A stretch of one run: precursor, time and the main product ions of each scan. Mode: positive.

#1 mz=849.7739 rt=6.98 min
TALL | 576.420 575.501
MEDIUM | 552.447 551.453 578.531 550.400 549.362 577.413
SHORT | 832.110 832.761

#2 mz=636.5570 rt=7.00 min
TALL | 601.434 619.419
MEDIUM | 339.350 337.234
SHORT | 365.257 618.530

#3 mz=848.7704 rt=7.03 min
TALL | 575.374
MEDIUM | 551.433 577.423 549.404 831.517
SHORT | 603.514

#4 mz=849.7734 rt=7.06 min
TALL | 576.464 575.462
MEDIUM | 552.413 551.424 578.480 550.449 549.459 832.544 577.548

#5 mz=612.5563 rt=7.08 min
TALL | 357.002 313.250 339.244 577.502 355.072 595.323
MEDIUM | 356.045 594.757 341.319 479.263

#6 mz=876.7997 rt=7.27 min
TALL | 577.432 603.424 859.622
MEDIUM | 602.515 579.601 578.487 576.470
SHORT | 575.438 601.414 841.395

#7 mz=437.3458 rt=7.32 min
TALL | 392.031 391.440
MEDIUM | 381.235

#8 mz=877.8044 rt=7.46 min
TALL | 578.441 604.433 577.432
MEDIUM | 603.483 860.595
SHORT | 579.599 597.555 580.538 576.471 602.583

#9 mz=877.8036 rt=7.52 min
TALL | 578.470 604.417 577.482 860.556
MEDIUM | 603.439
SHORT | 576.540 579.588 580.423 575.528

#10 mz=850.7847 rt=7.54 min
TALL | 577.455
MEDIUM | 551.404 576.481
SHORT | 833.640 552.508 553.542 575.457

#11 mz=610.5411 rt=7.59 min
TALL | 355.003 575.413
MEDIUM | 313.244 337.327 593.425
SHORT | 281.078 221.142 267.012 371.072 592.704

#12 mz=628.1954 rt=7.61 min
TALL | 355.199
MEDIUM | 370.966 223.055 610.260 592.684 444.914 327.353 453.490 467.493 609.559

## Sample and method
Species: Mus musculus
Mass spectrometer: LTQ-FT Thermo Scientific
Sample: treatment: fasted, normal chow diet; material: hepatocyte lipid droplets; method: phospholipid positive mode LC-MS, FT-ICR; genotype: wild type
Dataset: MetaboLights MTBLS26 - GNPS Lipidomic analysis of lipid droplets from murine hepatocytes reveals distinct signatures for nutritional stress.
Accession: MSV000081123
